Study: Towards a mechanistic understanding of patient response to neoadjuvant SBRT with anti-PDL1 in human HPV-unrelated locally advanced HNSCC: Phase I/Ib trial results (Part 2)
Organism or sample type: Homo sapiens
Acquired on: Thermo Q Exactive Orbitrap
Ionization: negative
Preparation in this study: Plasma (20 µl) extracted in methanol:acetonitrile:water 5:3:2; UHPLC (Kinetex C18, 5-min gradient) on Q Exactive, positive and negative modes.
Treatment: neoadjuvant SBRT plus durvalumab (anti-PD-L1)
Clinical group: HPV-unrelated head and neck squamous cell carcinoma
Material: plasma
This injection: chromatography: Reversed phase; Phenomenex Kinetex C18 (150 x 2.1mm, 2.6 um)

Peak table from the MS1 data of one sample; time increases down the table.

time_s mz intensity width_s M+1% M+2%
212 211.049 4.1e4 33 - -
212 157.027 3.6e4 7 - -
212 279.075 3.3e4 11 - -
212 213.041 3.3e4 21 - -
212 186.030 3.2e4 9 - -
212 174.005 2.8e4 9 - -
212 268.059 2.7e4 11 - -
212 251.080 2.5e4 6 - -
212 217.047 2.5e4 5 - -
212 141.029 2.3e4 2 - -
213 92.013 3.1e4 13 - -
213 158.911 2.8e4 7 - -
213 235.061 2.4e4 6 - -
214 127.016 4.0e4 4 - -
214 228.064 3.7e4 13 - -
214 198.061 3.3e4 34 - -
214 255.063 3.2e4 13 - -
214 174.017 3.2e4 14 - -
214 170.058 2.8e4 2 - -
214 170.071 2.5e4 8 - -
214 214.109 2.2e4 3 - -
214 186.053 2.2e4 2 - -
214 124.998 3.1e4 12 - -
214 94.028 2.7e4 12 - -
215 205.026 3.0e4 13 - -
215 289.095 2.4e4 3 - -
215 178.036 2.4e4 2 - -
215 159.938 3.0e4 4 - -
215 104.000 2.9e4 3 - -
215 122.054 2.5e4 2 - -
216 191.020 2.2e4 4 - -
217 124.027 2.7e4 5 - -
217 120.032 2.2e4 4 - -
217 234.053 9.1e4 34 - -
217 171.018 5.2e4 39 - -
217 249.064 4.2e4 39 - -
217 193.039 3.8e4 30 - -
217 169.034 3.7e4 40 - -
217 180.018 3.6e4 10 - -
217 194.021 3.4e4 31 - -
217 117.032 3.3e4 19 - -
217 231.042 3.2e4 6 - -
217 114.008 1.6e5 11 - -
217 119.047 1.3e5 48 - -
217 109.014 4.7e4 39 - -
217 198.053 4.6e4 34 - -
217 157.027 4.3e4 9 - -
217 230.068 3.1e4 18 - -
217 221.046 2.6e4 6 - -
217 170.058 2.6e4 6 - -
217 200.045 2.4e4 5 - -
218 248.069 8.0e4 36 - -
218 146.018 5.3e4 9 - -
218 192.052 3.2e4 12 - -
218 189.060 3.0e4 8 - -
218 193.051 2.9e4 6 - -
218 173.029 2.4e4 6 - -
218 198.065 2.9e4 13 - -
218 88.005 2.5e4 4 - -
218 235.048 2.2e4 3 - -
218 149.082 2.7e4 12 - -
218 256.236 2.6e4 6 - -
219 196.050 6.9e4 44 - -
219 188.045 3.0e4 10 - -
219 262.048 2.7e4 6 - -
219 289.096 2.6e4 4 - -
219 171.041 1.5e5 42 - -
219 236.069 1.3e5 40 - -
219 222.053 1.2e5 42 - -
219 250.084 9.0e4 40 - -
219 208.037 8.2e4 8 - -
219 194.034 5.8e4 42 - -
219 159.041 5.3e4 42 - -
219 253.084 4.4e4 34 - -
219 263.080 4.2e4 17 - -
219 249.053 3.9e4 42 - -
219 226.060 3.1e4 16 - -
219 212.076 3.0e4 2 - -
219 179.020 3.0e4 7 - -
219 188.033 2.9e4 7 - -
219 237.064 2.8e4 7 - -
219 220.062 4.5e4 34 - -
220 181.015 2.3e4 7 - -
221 151.061 3.4e4 27 - -
221 173.057 7.8e4 42 - -
221 208.050 4.9e4 39 - -
221 127.016 4.8e4 4 - -
221 145.022 3.3e4 14 - -
221 197.070 3.2e4 12 - -
221 291.075 2.8e4 5 - -
221 203.068 2.7e4 5 - -
222 94.028 2.7e4 3 - -
222 192.015 2.6e4 2 - -
222 254.116 2.1e4 3 - -
222 125.054 2.5e4 7 - -
222 122.022 2.4e4 2 - -
222 141.029 2.2e4 3 - -
223 129.045 2.8e4 5 - -
223 379.252 1.3e5 3 - -
223 329.270 1.2e5 2 - -
223 613.559 7.2e4 3 - -
223 567.535 7.2e4 2 - -
223 148.070 2.3e4 2 - -
225 554.302 1.9e5 3 27 30
225 309.280 1.1e5 3 24 -
225 636.262 6.4e4 3 - -
225 792.532 4.5e4 4 - -
226 519.390 1.2e5 2 38 -
226 351.203 7.9e4 2 - -
226 116.034 5.7e4 3 - -
226 504.309 5.5e4 3 - -
226 480.310 3.7e4 2 - -
226 869.674 2.7e4 2 - -
226 449.294 2.1e4 2 - -
226 804.575 1.5e5 2 52 -
226 88.003 1.4e5 4 - -
226 826.561 1.4e5 3 44 -
226 747.567 1.4e5 3 51 -
226 552.331 1.3e5 3 31 -
226 868.608 1.3e5 2 55 -
226 830.592 1.2e5 3 50 -
226 154.946 1.1e5 7 - -
226 452.278 1.1e5 2 - -
226 134.046 1.0e5 2 - -
226 885.550 1.0e5 3 71 -
226 478.294 9.2e4 2 - -
226 828.576 8.6e4 3 47 -
226 476.278 8.6e4 2 - -
226 759.566 8.1e4 2 41 -
226 285.083 8.1e4 17 - -
226 871.691 7.6e4 2 51 -
226 789.613 7.1e4 2 44 -
226 866.592 6.7e4 2 - -
226 602.346 6.5e4 2 - -
226 854.592 6.4e4 3 58 -
226 660.350 6.2e4 2 - -
226 538.315 6.1e4 3 - -
226 128.958 5.9e4 1 - -
226 864.576 5.3e4 2 56 -
226 132.867 5.2e4 2 - -
226 146.023 5.1e4 24 - -
226 365.218 4.6e4 5 - -
226 554.347 4.6e4 3 - -
226 500.278 4.2e4 3 - -
226 733.550 4.1e4 2 - -
226 275.054 4.0e4 4 - -
226 766.539 3.9e4 3 53 -
226 861.550 3.8e4 2 - -
226 775.597 3.7e4 2 - -
226 102.018 3.6e4 3 - -
226 305.197 3.5e4 4 - -
226 857.676 3.4e4 2 - -
226 745.551 3.4e4 2 - -
226 540.367 3.4e4 2 - -
226 787.598 2.6e4 2 - -
226 722.514 2.6e4 2 - -
226 179.056 2.5e4 2 - -
226 892.608 2.5e4 2 - -
226 130.956 2.5e4 2 - -
226 852.575 2.3e4 2 - -
226 845.671 2.2e4 2 - -
226 114.055 2.0e4 4 - -
226 245.103 1.6e4 2 - -
227 123.901 1.8e5 2 - -
227 234.975 1.4e5 1 - -
227 108.055 1.3e5 3 - -
227 142.974 1.3e5 2 - -
227 160.934 1.3e5 2 - -
227 160.910 1.3e5 2 - -
227 115.002 1.2e5 1 - -
227 100.003 1.2e5 2 - -
227 201.025 1.1e5 2 - -
227 79.029 1.0e5 18 - -
227 192.911 1.0e5 1 - -
227 131.070 9.5e4 3 - -
227 235.973 9.0e4 1 - -
227 288.778 8.3e4 2 - -
227 156.943 8.2e4 2 - -
227 210.930 8.1e4 1 - -
227 215.104 8.0e4 2 - -
227 201.113 8.0e4 2 - -
227 137.034 7.9e4 2 - -
227 99.924 7.8e4 3 - -
227 149.082 7.8e4 2 - -
227 112.987 7.7e4 2 - -
227 125.899 6.7e4 2 - -
227 165.077 6.0e4 3 - -
227 84.008 5.9e4 2 - -
227 187.009 5.7e4 2 - -
227 135.970 5.5e4 1 - -
227 149.046 5.1e4 3 - -
227 202.073 4.8e4 3 - -
227 236.971 4.7e4 2 - -
227 187.061 4.7e4 3 - -
227 188.971 4.6e4 2 - -
227 232.924 4.0e4 2 - -
227 215.092 3.8e4 3 - -
227 123.066 3.8e4 4 - -
227 341.999 3.6e4 3 - -
227 178.061 3.4e4 3 - -
227 218.104 3.1e4 3 - -
227 176.093 3.0e4 3 - -
227 199.097 3.0e4 3 - -
227 138.018 2.9e4 4 - -
227 231.123 2.9e4 6 - -
227 588.330 2.8e4 3 - -
227 189.112 2.8e4 4 - -
227 290.776 2.7e4 4 - -
227 221.081 2.6e4 4 - -
227 169.086 2.6e4 6 - -
227 229.108 2.5e4 3 - -
227 166.061 2.5e4 4 - -
227 231.087 2.3e4 2 - -
227 151.039 2.3e4 6 - -
227 193.072 2.2e4 3 - -
227 309.171 2.2e4 3 - -
227 219.087 1.9e4 2 - -
227 835.534 1.8e4 2 - -
227 163.061 1.8e5 3 - -
227 146.071 1.8e5 2 - -
227 161.082 1.7e5 3 - -
227 186.078 1.7e5 3 - -
227 135.894 1.6e5 2 - -
227 134.071 1.5e5 3 - -
227 150.066 1.4e5 4 - -
227 241.144 1.4e5 2 - -
227 73.028 1.3e5 14 - -
227 123.044 1.3e5 6 - -
227 162.077 1.2e5 2 - -
227 165.018 1.1e5 2 - -
227 138.066 1.1e5 3 - -
227 174.953 1.1e5 3 - -
227 202.987 1.1e5 2 - -
227 96.055 1.1e5 3 - -
227 200.093 1.1e5 3 - -
227 175.062 1.1e5 3 - -
227 583.381 1.0e5 6 - -
227 133.039 9.5e4 3 - -
227 225.089 9.4e4 2 - -
227 174.078 9.2e4 3 - -
227 177.077 8.7e4 3 - -
227 201.088 8.6e4 2 - -
227 189.077 8.3e4 3 - -
227 253.809 8.2e4 3 - -
227 211.921 8.0e4 3 - -
227 188.093 7.9e4 2 - -
227 295.807 7.6e4 3 - -
227 162.066 7.3e4 3 - -
227 119.060 7.2e4 25 - -
227 227.105 6.9e4 3 - -
227 252.100 6.9e4 2 - -
227 160.062 6.3e4 3 - -
227 132.899 6.1e4 3 - -
227 215.128 6.0e4 3 - -
227 240.100 5.2e4 3 - -
227 229.144 4.9e4 3 - -
227 137.891 4.9e4 2 - -
227 203.092 4.7e4 3 - -
227 158.046 4.7e4 2 - -
227 204.088 4.4e4 3 - -
227 187.073 4.4e4 2 - -
227 191.093 4.2e4 4 - -
227 201.077 4.2e4 3 - -
227 241.120 4.0e4 3 - -
227 161.046 4.0e4 3 - -
227 145.061 3.9e4 4 - -
227 254.116 3.9e4 1 - -
227 175.098 3.8e4 2 - -
227 281.249 3.6e4 5 - -
227 202.109 3.5e4 1 - -
227 199.170 3.2e4 13 - -
227 243.100 3.2e4 1 - -
227 268.131 3.2e4 1 - -
227 205.072 3.2e4 3 - -
227 93.044 3.1e4 11 - -
227 217.108 3.0e4 5 - -
227 234.920 2.9e4 4 - -
227 122.071 2.9e4 5 - -
227 164.082 2.8e4 4 - -
227 230.104 2.8e4 3 - -
227 273.171 2.8e4 3 - -
227 156.000 2.8e4 11 - -
227 180.077 2.5e4 2 - -
227 192.077 2.5e4 3 - -
227 259.155 2.4e4 3 - -
227 183.102 2.1e4 4 - -
227 245.139 2.1e4 6 - -
227 243.124 2.1e4 6 - -
227 144.055 1.3e5 3 - -
227 213.089 1.3e5 2 - -
227 243.160 1.3e5 2 - -
227 172.062 1.2e5 2 - -
227 171.102 1.1e5 3 - -
227 198.078 1.0e5 2 - -
227 131.035 8.6e4 2 - -
227 185.082 8.3e4 3 - -
227 240.160 8.0e4 3 - -
227 212.094 7.5e4 2 - -
227 81.044 7.1e4 3 - -
227 239.105 5.4e4 2 - -
227 142.040 4.6e4 3 - -
227 214.109 4.5e4 4 - -
227 180.940 4.3e4 2 - -
227 185.117 4.1e4 6 - -
227 269.176 3.1e4 2 - -
227 290.903 2.7e4 6 - -
227 129.044 2.2e4 2 - -
228 145.086 4.3e4 4 - -
228 88.039 2.9e4 4 - -
228 283.191 1.3e5 2 - -
228 282.207 1.3e5 2 - -
228 173.117 1.2e5 3 - -
228 299.099 1.0e5 13 - -
228 174.040 8.0e4 3 - -
228 540.331 7.1e4 3 32 -
228 201.149 5.7e4 4 - -
228 172.997 5.7e4 4 27 -
228 526.315 5.3e4 4 - -
228 964.483 4.0e4 1 - -
228 130.086 4.0e4 6 - -
228 285.207 3.7e4 3 - -
228 170.073 3.5e4 3 - -
228 329.288 3.3e4 2 - -
228 173.956 2.9e4 3 - -
228 145.031 2.8e4 5 - -
228 351.997 2.8e4 3 - -
228 213.149 2.8e4 3 - -
228 241.074 2.8e4 14 - -
228 112.936 2.4e4 3 - -
228 245.175 2.4e4 6 - -
228 287.222 2.3e4 5 - -
228 584.383 2.1e4 4 - -
228 270.812 1.8e4 7 - -
228 177.948 1.8e4 3 - -
228 221.067 1.6e4 12 - -
228 568.362 1.7e5 6 31 -
228 347.003 1.6e5 10 - -
228 176.948 1.5e5 5 - -
228 285.989 1.4e5 5 - -
228 221.121 1.2e5 15 - -
228 187.133 1.1e5 4 - -
228 156.996 6.2e4 4 - -
228 348.997 5.7e4 7 - -
228 196.885 5.0e4 4 - -
228 231.160 4.3e4 6 - -
228 227.201 3.7e4 13 - -
228 164.888 3.3e4 5 - -
228 215.165 3.3e4 4 - -
228 240.076 3.1e4 12 - -
228 229.180 2.9e4 4 - -
228 98.954 2.9e4 4 - -
228 306.960 2.1e4 9 - -
228 162.887 2.1e4 3 - -
228 227.165 2.1e4 2 - -
228 131.016 2.0e4 4 - -
228 241.217 2.0e4 11 - -
228 206.905 1.8e4 12 - -
228 163.889 1.6e4 2 - -
229 76.968 1.5e5 15 - -
229 236.916 7.9e4 5 - -
229 217.144 3.3e4 5 - -
229 202.902 2.6e4 16 - -
229 158.126 2.5e4 4 - -
229 173.995 2.1e4 5 - -
229 164.010 5.2e4 13 - -
229 201.904 2.7e4 17 - -
229 269.212 1.9e4 7 - -
229 118.941 1.9e4 4 - -
229 307.958 1.9e4 8 - -
229 200.903 1.8e4 4 - -
229 819.556 1.7e4 5 - -
230 580.326 8.1e4 5 35 -
230 204.903 3.8e4 16 - -
230 376.226 3.8e4 5 - -
230 763.560 1.6e4 5 - -
230 253.217 1.4e4 13 - -
230 292.900 1.2e4 2 - -
230 171.138 8.8e4 11 - -
230 166.890 1.2e4 2 - -
230 842.553 1.0e4 3 - -
230 584.357 1.0e5 6 30 -
230 178.944 9.4e4 6 - -
230 238.911 9.3e4 4 - -
230 199.896 6.7e4 3 - -
230 271.228 4.8e4 5 - -
230 818.553 3.1e4 5 - -
230 299.044 3.1e4 9 - -
230 240.907 2.4e4 7 - -
230 352.856 2.3e4 4 - -
230 346.055 2.2e4 10 - -
230 354.852 2.0e4 7 - -
230 299.958 1.7e4 12 - -
230 99.970 1.5e4 6 - -
230 237.915 1.4e4 2 - -
230 137.995 1.0e4 3 - -
231 278.870 4.7e4 3 - -
231 604.362 3.8e4 5 42 -
231 158.046 1.6e4 22 - -
231 316.890 1.6e4 13 - -
231 110.071 1.3e4 22 - -
